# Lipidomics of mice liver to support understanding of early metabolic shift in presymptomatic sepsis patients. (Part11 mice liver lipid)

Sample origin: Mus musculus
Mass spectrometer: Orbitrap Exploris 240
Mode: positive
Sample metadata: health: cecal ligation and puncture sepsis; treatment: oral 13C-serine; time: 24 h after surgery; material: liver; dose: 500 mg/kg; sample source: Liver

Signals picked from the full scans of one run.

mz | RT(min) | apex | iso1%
702.413 | 13.95 | 2.9e5 | -
891.652 | 13.95 | 1.8e5 | -
690.501 | 13.95 | 1.3e5 | -
702.536 | 13.95 | 1.2e5 | -
564.644 | 13.96 | 8.3e5 | 35
833.605 | 13.96 | 5.6e5 | 67
522.443 | 13.96 | 4.5e5 | 34
1329.225 | 13.96 | 3.2e5 | 66
350.892 | 13.96 | 2.3e5 | -
1240.175 | 13.96 | 1.8e5 | -
820.224 | 13.96 | 1.4e5 | -
776.571 | 13.96 | 1.2e5 | -
1097.399 | 13.97 | 9.6e5 | 83
828.650 | 13.97 | 7.9e5 | 60
1096.399 | 13.97 | 7.8e5 | -
1083.365 | 13.97 | 4.0e5 | -
884.712 | 13.97 | 3.8e5 | 57
1068.364 | 13.97 | 3.5e5 | 85
1327.227 | 13.97 | 3.5e5 | -
1081.362 | 13.97 | 3.3e5 | 97
1236.176 | 13.97 | 3.1e5 | -
1292.239 | 13.97 | 2.3e5 | -
818.226 | 13.97 | 2.3e5 | -
1384.289 | 13.97 | 2.1e5 | -
870.697 | 13.97 | 2.0e5 | -
856.682 | 13.97 | 1.9e5 | 86
784.574 | 13.97 | 1.4e5 | -
605.511 | 13.97 | 1.3e5 | -
691.505 | 13.97 | 1.2e5 | -
350.254 | 13.97 | 1.2e5 | -
1056.277 | 13.98 | 4.6e5 | 103
849.581 | 13.98 | 2.1e5 | -
1389.192 | 13.98 | 1.7e5 | -
1444.257 | 13.98 | 1.5e5 | 52
716.522 | 13.98 | 1.3e5 | -
796.579 | 13.98 | 1.3e5 | -
669.543 | 13.99 | 7.9e5 | 48
664.588 | 13.99 | 7.3e5 | 43
860.327 | 13.99 | 4.9e5 | 76
685.516 | 13.99 | 4.3e5 | 41
1114.343 | 13.99 | 1.8e5 | -
1113.341 | 13.99 | 1.5e5 | -
692.618 | 13.99 | 1.3e5 | -
1140.733 | 14.02 | 3.1e5 | 69
278.893 | 14.02 | 2.7e5 | -
1067.644 | 14.02 | 1.5e5 | -
631.527 | 14.02 | 1.4e5 | -
1233.273 | 14.03 | 1.1e6 | 97
1232.273 | 14.03 | 8.4e5 | -
622.614 | 14.03 | 7.1e5 | -
623.617 | 14.03 | 4.8e5 | -
624.619 | 14.03 | 3.2e5 | 35
1204.240 | 14.03 | 3.0e5 | 99
596.598 | 14.03 | 2.2e5 | 54
1218.252 | 14.03 | 2.0e5 | 94
695.702 | 14.03 | 1.7e5 | 62
1068.647 | 14.03 | 1.6e5 | -
618.580 | 14.03 | 1.3e5 | -
676.588 | 14.03 | 1.3e5 | -
681.540 | 14.03 | 1.2e5 | -
666.687 | 14.04 | 5.6e5 | 49
644.595 | 14.04 | 5.4e5 | 56
1074.287 | 14.04 | 5.1e5 | 104
1130.349 | 14.04 | 3.3e5 | 108
615.580 | 14.04 | 1.9e5 | -
803.669 | 14.04 | 1.4e5 | -
593.598 | 14.05 | 5.7e5 | 43
1102.317 | 14.05 | 1.2e5 | 105
587.423 | 14.07 | 2.2e5 | 44
677.548 | 14.07 | 1.5e5 | -
269.226 | 14.08 | 1.3e6 | 18
548.460 | 14.08 | 4.2e5 | 46
666.640 | 14.09 | 1.5e5 | 63
707.703 | 14.11 | 7.7e5 | 60
616.603 | 14.11 | 6.0e5 | 47
648.629 | 14.11 | 5.5e5 | 65
1172.305 | 14.11 | 5.4e5 | 108
670.611 | 14.11 | 3.5e5 | -
671.614 | 14.11 | 2.6e5 | 45
672.567 | 14.11 | 2.6e5 | 56
1144.272 | 14.11 | 2.1e5 | 90
693.688 | 14.11 | 1.6e5 | -
1158.280 | 14.11 | 1.3e5 | 106
1162.284 | 14.11 | 1.2e5 | -
1328.226 | 14.12 | 4.0e5 | -
1326.228 | 14.12 | 2.7e5 | -
1208.297 | 14.12 | 1.5e5 | -
688.622 | 14.12 | 1.3e5 | 48
996.309 | 14.13 | 1.3e6 | 98
608.598 | 14.13 | 6.5e5 | 54
630.580 | 14.13 | 6.3e5 | 54
681.687 | 14.13 | 2.6e5 | 44
590.588 | 14.13 | 2.2e5 | -
591.591 | 14.13 | 1.4e5 | -
820.663 | 14.14 | 2.1e5 | 73
798.680 | 14.14 | 1.9e5 | 57
1176.210 | 14.15 | 1.3e6 | 114
1232.273 | 14.15 | 6.5e5 | 118
740.640 | 14.15 | 1.6e5 | -
695.559 | 14.15 | 1.5e5 | 66
